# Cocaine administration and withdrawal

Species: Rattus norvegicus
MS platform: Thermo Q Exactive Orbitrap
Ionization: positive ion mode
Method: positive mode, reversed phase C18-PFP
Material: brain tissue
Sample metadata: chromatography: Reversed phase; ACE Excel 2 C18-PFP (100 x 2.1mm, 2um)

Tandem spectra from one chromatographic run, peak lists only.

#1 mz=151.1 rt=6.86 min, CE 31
strong (>30%): 107.1 131.9 133.0 123.1 109.1
medium (5-30%): 122.1 93.1 134.2
weak (<5%): 105.1 91.1 89.1 104.2 95.1 121.1

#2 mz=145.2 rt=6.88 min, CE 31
strong (>30%): 127.0 85.1
medium (5-30%): 99.1

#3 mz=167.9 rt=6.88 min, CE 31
strong (>30%): 150.0 149.1 121.1
medium (5-30%): 139.1 151.1 140.1 122.1 135.0 123.1 105.1 126.1 107.1 125.1 136.0

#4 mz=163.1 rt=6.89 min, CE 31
strong (>30%): 107.1 131.9 133.9 89.1
medium (5-30%): 145.1 117.1 146.0 118.0 131.1 119.1 144.1 135.0 101.2
weak (<5%): 130.0

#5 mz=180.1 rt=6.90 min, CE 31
strong (>30%): 163.1 134.1 133.1 162.1 151.0
medium (5-30%): 152.0 135.2 161.1 132.1 147.0 145.0 105.1
weak (<5%): 137.2 138.1

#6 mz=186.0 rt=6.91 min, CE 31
strong (>30%): 169.1 167.1 170.0 110.1 168.2
medium (5-30%): 123.1 157.1 139.1 151.2 140.1 143.2 120.1 104.0 158.3

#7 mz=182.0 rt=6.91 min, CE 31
strong (>30%): 134.1 133.2 135.1
medium (5-30%): 164.0 154.2 163.1 149.0 136.2
weak (<5%): 162.0 153.1

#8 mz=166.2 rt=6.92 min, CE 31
strong (>30%): 149.0 120.1 148.1 138.1 123.1 139.1
medium (5-30%): 147.3 134.1 121.2 137.3 124.1 122.2 136.1 125.1

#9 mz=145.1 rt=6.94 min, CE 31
strong (>30%): 127.0 85.1
medium (5-30%): 99.1
weak (<5%): 86.1

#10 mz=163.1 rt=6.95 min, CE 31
strong (>30%): 107.1 132.0
medium (5-30%): 89.1 145.1 134.0 117.0 146.0 119.1 118.0 131.1 135.0 101.1
weak (<5%): 144.1 105.2

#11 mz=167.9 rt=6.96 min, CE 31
strong (>30%): 150.0 149.3 121.1
medium (5-30%): 139.1 151.1 140.1 122.1 125.1 107.1 123.1 124.1 105.2 126.1 135.0

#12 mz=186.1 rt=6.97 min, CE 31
strong (>30%): 170.1 169.0 167.1 110.1 168.1
medium (5-30%): 123.1 157.1 143.2 151.1 139.1 120.0 140.1 104.2 95.1

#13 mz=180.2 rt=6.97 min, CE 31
strong (>30%): 163.1 134.1 133.1 162.1 150.9
medium (5-30%): 152.1 135.1 161.2 132.3
weak (<5%): 147.0 145.0 105.1 137.2 165.1

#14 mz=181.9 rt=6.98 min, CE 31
strong (>30%): 134.1 133.1 135.2
medium (5-30%): 164.0 163.2 154.1 136.2
weak (<5%): 153.1 149.0

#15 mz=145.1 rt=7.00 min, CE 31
strong (>30%): 127.1 85.1
medium (5-30%): 99.1
weak (<5%): 86.2

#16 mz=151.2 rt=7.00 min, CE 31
strong (>30%): 107.1 109.1 123.1 133.0 132.0
medium (5-30%): 93.1 122.1
weak (<5%): 91.1 105.2 134.1 124.1 89.2

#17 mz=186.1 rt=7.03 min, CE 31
strong (>30%): 170.1 169.1 167.1 110.1 168.2
medium (5-30%): 157.1 139.2 123.1 143.1 151.0 104.1 120.1 95.1 142.5

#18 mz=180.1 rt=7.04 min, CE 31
strong (>30%): 163.2 133.1 162.1 134.1 150.9
medium (5-30%): 152.1 161.0 135.2 132.1 147.0 145.1
weak (<5%): 165.1 105.1 138.2

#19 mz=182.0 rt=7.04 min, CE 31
strong (>30%): 134.2 133.2 135.1 164.0
medium (5-30%): 163.1 154.1 136.2
weak (<5%): 162.0

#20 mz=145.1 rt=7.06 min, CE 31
strong (>30%): 127.0 85.1
medium (5-30%): 99.1
weak (<5%): 86.2

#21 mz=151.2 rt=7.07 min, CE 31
strong (>30%): 107.1 123.1 109.1 133.1
medium (5-30%): 132.0 93.2
weak (<5%): 122.1 91.1 134.1 105.1 131.3 95.1 124.1

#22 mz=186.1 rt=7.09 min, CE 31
strong (>30%): 170.1 167.1 169.1 110.1 168.2
medium (5-30%): 123.2 143.1 120.0 157.1 139.1 104.0 140.1 95.1 151.2

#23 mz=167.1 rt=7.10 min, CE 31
strong (>30%): 149.1 121.1 139.2 120.0
medium (5-30%): 138.1 148.2 150.1 123.1 125.2 107.0 109.2 140.1 124.1 105.1

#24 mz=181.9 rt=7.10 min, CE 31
strong (>30%): 134.1 133.2 135.1
medium (5-30%): 164.0 163.2 154.1 136.2
weak (<5%): 153.1 162.1

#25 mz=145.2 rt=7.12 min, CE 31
strong (>30%): 127.0 85.1
medium (5-30%): 99.1
weak (<5%): 86.1 103.2

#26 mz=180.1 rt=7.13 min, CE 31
strong (>30%): 163.1 134.1 133.1 162.1
medium (5-30%): 150.9 152.1 135.1 161.2 132.3 145.1
weak (<5%): 138.1

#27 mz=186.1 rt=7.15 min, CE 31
strong (>30%): 170.1 167.0 169.1 110.1 168.3
medium (5-30%): 139.1 143.0 123.1 157.1 120.1 104.1 95.1 151.1 158.1

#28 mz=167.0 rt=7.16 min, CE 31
strong (>30%): 149.1 121.1 120.1 139.1 138.1
medium (5-30%): 148.2 123.2 125.1 107.1 150.2 105.1 109.1 122.2 124.1

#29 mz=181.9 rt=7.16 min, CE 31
strong (>30%): 134.2 133.2 135.1 164.0
medium (5-30%): 163.2 154.2 136.1
weak (<5%): 162.0 153.1

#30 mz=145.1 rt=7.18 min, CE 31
strong (>30%): 127.0 85.1
medium (5-30%): 99.1
weak (<5%): 86.1 103.1

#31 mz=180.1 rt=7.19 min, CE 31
strong (>30%): 163.1 162.1 134.1 133.1 151.0
medium (5-30%): 152.1 161.2 135.1 132.3 145.2
weak (<5%): 137.1 105.1 165.0 123.1

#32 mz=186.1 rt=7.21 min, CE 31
strong (>30%): 170.0 169.0 167.1 110.1 168.2
medium (5-30%): 143.0 157.1 123.2 139.1 120.0 95.0 151.2 104.1 140.1

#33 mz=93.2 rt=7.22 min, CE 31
strong (>30%): 75.1
medium (5-30%): 57.2

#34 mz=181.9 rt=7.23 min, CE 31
strong (>30%): 134.2 133.2 135.1
medium (5-30%): 164.0 163.3 154.1 136.1
weak (<5%): 153.1 162.0

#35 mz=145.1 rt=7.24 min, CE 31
strong (>30%): 127.0 85.1
medium (5-30%): 99.1
weak (<5%): 86.1 103.1

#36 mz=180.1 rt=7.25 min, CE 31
strong (>30%): 163.1 162.0 133.1 134.1 151.1
medium (5-30%): 152.1 161.2 135.1 132.1 145.0
weak (<5%): 138.2 105.2 137.1 123.1

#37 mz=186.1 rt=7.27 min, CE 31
strong (>30%): 170.1 169.1 167.1 110.1 168.3
medium (5-30%): 143.1 139.2 157.1 123.1 151.1 120.1 104.2 95.0 140.2

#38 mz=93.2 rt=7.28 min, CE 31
strong (>30%): 75.1
medium (5-30%): 57.1

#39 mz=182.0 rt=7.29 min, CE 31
strong (>30%): 134.1 133.2 135.1 164.0
medium (5-30%): 163.3 154.1 136.1
weak (<5%): 162.0 153.0

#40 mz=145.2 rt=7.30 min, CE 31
strong (>30%): 127.0 85.1
medium (5-30%): 99.1
weak (<5%): 86.2 103.1

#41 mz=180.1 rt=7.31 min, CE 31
strong (>30%): 163.1 162.1 134.1 133.1 151.0
medium (5-30%): 152.1 161.1 135.2 132.3
weak (<5%): 105.1 145.1 137.2 165.1 147.0

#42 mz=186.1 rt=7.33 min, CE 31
strong (>30%): 170.0 169.1 167.1 110.1 168.3
medium (5-30%): 142.9 123.1 139.1 157.1 151.1 120.0 104.1 95.2 77.1

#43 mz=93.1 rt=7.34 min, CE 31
strong (>30%): 75.2
medium (5-30%): 57.2

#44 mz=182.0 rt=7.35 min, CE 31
strong (>30%): 134.1 133.2 135.1
medium (5-30%): 164.0 163.2 154.1 136.2
weak (<5%): 162.1 153.0

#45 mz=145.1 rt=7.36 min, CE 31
strong (>30%): 127.0 85.1
medium (5-30%): 99.1 86.1
weak (<5%): 103.1

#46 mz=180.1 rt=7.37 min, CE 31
strong (>30%): 163.2 134.1 133.2 162.0
medium (5-30%): 151.0 152.1 135.1 161.2 132.3
weak (<5%): 105.2 145.0

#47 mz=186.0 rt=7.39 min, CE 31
strong (>30%): 170.0 167.1 169.1 110.1 168.3
medium (5-30%): 139.2 143.1 157.1 123.2 120.1 151.1 104.1 95.1 140.2

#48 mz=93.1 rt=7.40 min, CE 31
strong (>30%): 75.1
medium (5-30%): 57.1

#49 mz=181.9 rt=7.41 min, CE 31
strong (>30%): 134.1 133.2 135.1
medium (5-30%): 164.1 163.2 154.1 136.1
weak (<5%): 162.0 153.0

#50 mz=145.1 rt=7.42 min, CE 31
strong (>30%): 127.0 85.1
medium (5-30%): 99.1 86.1
weak (<5%): 103.1

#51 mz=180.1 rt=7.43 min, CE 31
strong (>30%): 163.1 134.1 133.1 162.1
medium (5-30%): 152.1 151.0 161.2 135.2 132.1 105.2
weak (<5%): 137.1 147.0 145.2 144.2

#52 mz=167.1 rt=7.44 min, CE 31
strong (>30%): 121.2 149.1 139.2 120.1
medium (5-30%): 138.2 150.1 123.1 148.0 107.1 125.2 135.0 109.1 140.2 122.1

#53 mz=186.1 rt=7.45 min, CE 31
strong (>30%): 170.1 169.0 167.1 110.1 168.2
medium (5-30%): 123.1 142.9 157.1 120.1 151.2 139.1 104.1 95.1 140.1

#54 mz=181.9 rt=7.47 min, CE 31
strong (>30%): 134.2 133.2 135.1
medium (5-30%): 164.1 163.2 154.1 136.2
weak (<5%): 149.1

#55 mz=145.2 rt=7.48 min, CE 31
strong (>30%): 85.1 127.1
medium (5-30%): 99.1 86.1 103.1

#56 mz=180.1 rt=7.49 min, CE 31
strong (>30%): 163.1 134.1 133.1 162.1
medium (5-30%): 152.1 135.2 151.1 161.2 132.2
weak (<5%): 145.0 150.4 138.2 123.2

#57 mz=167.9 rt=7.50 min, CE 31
strong (>30%): 150.0 149.1 121.1
medium (5-30%): 140.1 139.0 151.1 122.1 123.1 125.2 135.1 107.1 105.2 124.2 126.1
